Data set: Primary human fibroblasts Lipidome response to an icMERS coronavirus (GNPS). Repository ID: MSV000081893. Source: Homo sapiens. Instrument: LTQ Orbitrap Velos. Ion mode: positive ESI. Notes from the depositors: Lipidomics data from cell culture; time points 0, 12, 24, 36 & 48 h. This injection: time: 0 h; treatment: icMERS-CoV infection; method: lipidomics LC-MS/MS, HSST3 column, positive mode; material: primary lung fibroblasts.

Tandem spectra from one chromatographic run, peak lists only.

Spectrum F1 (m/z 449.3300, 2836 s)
85.1151, 80
99.0744, 83
141.1682, 196
142.1600, 133
290.1878, 159
291.2794, 146
308.2257, 191
309.2638, 222
413.4340, 155
431.4783, 1000

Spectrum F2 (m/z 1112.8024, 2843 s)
227.1994, 943
255.2307, 570
283.2620, 1000

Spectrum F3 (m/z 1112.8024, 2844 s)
227.1344, 190
255.1402, 362
255.7443, 33
283.2327, 1000
415.3335, 36
543.4790, 34
1095.3319, 106
1095.9861, 271

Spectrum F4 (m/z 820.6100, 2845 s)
227.1562, 761
255.1939, 1000
283.2516, 67
482.2904, 40
515.4374, 36
694.4656, 33
733.6365, 45
761.5901, 57
802.6479, 182
803.6655, 553

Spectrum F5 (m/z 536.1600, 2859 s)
149.0444, 547
167.0549, 150
221.0834, 108
223.0629, 99
281.0503, 609
299.0609, 1000
341.0168, 78
344.9752, 245
359.0273, 152
415.0353, 385

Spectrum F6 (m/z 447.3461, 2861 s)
85.0610, 190
99.1237, 119
141.0471, 812
149.0126, 39
289.0987, 1000
307.1689, 851

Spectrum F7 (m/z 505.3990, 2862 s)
351.3688, 630
377.4570, 304
445.4977, 682
447.3837, 629
449.4776, 428
459.5427, 540
473.4211, 693
486.9168, 378
488.5078, 481
497.2122, 1000

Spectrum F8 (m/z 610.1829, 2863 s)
149.0443, 155
221.0834, 257
239.0939, 169
281.0502, 117
285.0088, 261
299.0609, 198
355.0686, 1000
400.9834, 103
415.0351, 94
418.9940, 76

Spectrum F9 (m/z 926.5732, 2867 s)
600.7175, 167
667.7252, 189
776.6959, 382
834.6486, 166
841.7329, 278
842.6715, 159
866.7316, 192
891.6979, 171
908.4780, 1000
909.6122, 242

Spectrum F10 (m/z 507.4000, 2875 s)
225.0922, 43
419.4472, 41
447.5189, 83
448.3628, 68
449.3506, 51
451.3763, 37
471.5723, 84
475.5273, 96
489.4966, 1000
490.5200, 75

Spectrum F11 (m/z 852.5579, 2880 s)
184.0727, 873
437.2008, 59
509.2024, 114
765.4415, 1000

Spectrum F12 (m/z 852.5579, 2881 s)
184.1138, 58
667.8419, 36
765.5795, 1000
766.6475, 116
767.6292, 51
778.7554, 32
792.6799, 55
793.9120, 61
817.3533, 45
834.8386, 231

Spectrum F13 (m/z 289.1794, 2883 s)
135.0792, 101
193.0918, 69
219.2697, 113
229.2670, 227
233.2057, 192
245.1938, 89
247.1564, 153
271.1935, 1000
272.2312, 339
280.8837, 113

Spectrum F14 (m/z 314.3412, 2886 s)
296.3333, 165
297.2063, 6
314.3432, 1000

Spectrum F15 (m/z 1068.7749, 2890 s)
227.1997, 965
255.2310, 525
283.2624, 1000

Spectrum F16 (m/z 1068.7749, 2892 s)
227.1838, 337
255.2257, 298
283.2832, 1000
1051.8730, 147

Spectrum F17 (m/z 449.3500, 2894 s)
86.1231, 94
141.1041, 780
142.1254, 643
289.3235, 350
290.2083, 807
291.1975, 985
307.2170, 86
308.2454, 323
309.2502, 476
431.5022, 1000

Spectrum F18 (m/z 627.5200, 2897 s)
203.2059, 36
204.2371, 31
269.2202, 41
270.2818, 57
314.3327, 947
339.2504, 427
340.2703, 1000
341.2772, 660
609.6031, 91
610.4084, 31

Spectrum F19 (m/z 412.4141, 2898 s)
111.1198, 65
123.0994, 200
167.1627, 271
191.2140, 53
301.1951, 291
368.4419, 120
369.4527, 48
376.7754, 148
382.4187, 57
395.4528, 1000

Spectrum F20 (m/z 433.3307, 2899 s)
98.9839, 1000
109.1010, 36
111.1165, 36
123.1166, 42
149.0228, 30
149.0593, 33
208.9524, 148
210.9492, 186

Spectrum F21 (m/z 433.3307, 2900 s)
127.0912, 328
141.0824, 328
149.0420, 215
275.0857, 983
289.1689, 833
293.2259, 219
320.9716, 1000
322.9771, 701
415.4229, 561
416.3525, 211

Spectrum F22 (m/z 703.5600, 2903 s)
184.0147, 1000
184.9934, 243
186.0157, 86
685.6475, 194

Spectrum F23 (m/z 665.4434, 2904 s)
146.9811, 356
184.0732, 127
495.2650, 129
496.2656, 91
497.2742, 68
540.4730, 537
541.4759, 1000
551.3259, 248
553.3335, 62
607.3911, 153

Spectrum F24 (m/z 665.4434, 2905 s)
540.5240, 418
541.5660, 1000
605.6454, 57
607.4618, 214
608.4792, 72
609.4380, 460
630.7213, 84
633.6094, 49
647.5811, 372
648.6387, 134

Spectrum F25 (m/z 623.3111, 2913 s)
267.2122, 381
321.9890, 231
563.6452, 42
567.3652, 249
604.5453, 65
606.1713, 1000

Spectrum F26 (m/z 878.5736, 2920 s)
287.0453, 307
791.5898, 1000
792.6251, 229
804.1173, 170
819.6488, 102
820.6848, 126
843.7808, 121
844.8429, 103
860.7113, 301
861.7091, 487

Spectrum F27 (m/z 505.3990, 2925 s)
283.1884, 112
352.4011, 164
429.4991, 108
433.3156, 264
435.3607, 94
445.4205, 505
449.4781, 117
487.5248, 1000
488.4487, 341
496.9884, 126

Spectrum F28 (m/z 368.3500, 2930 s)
296.3268, 74
310.3358, 1000
332.3619, 44
333.3801, 34
336.3540, 68
350.3661, 125
351.3900, 77

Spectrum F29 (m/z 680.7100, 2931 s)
184.0726, 1000
185.0763, 279
186.0768, 133
341.3593, 31

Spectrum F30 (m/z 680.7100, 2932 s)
184.0547, 121
185.0423, 51
340.3887, 1000
341.3806, 986
342.1407, 34
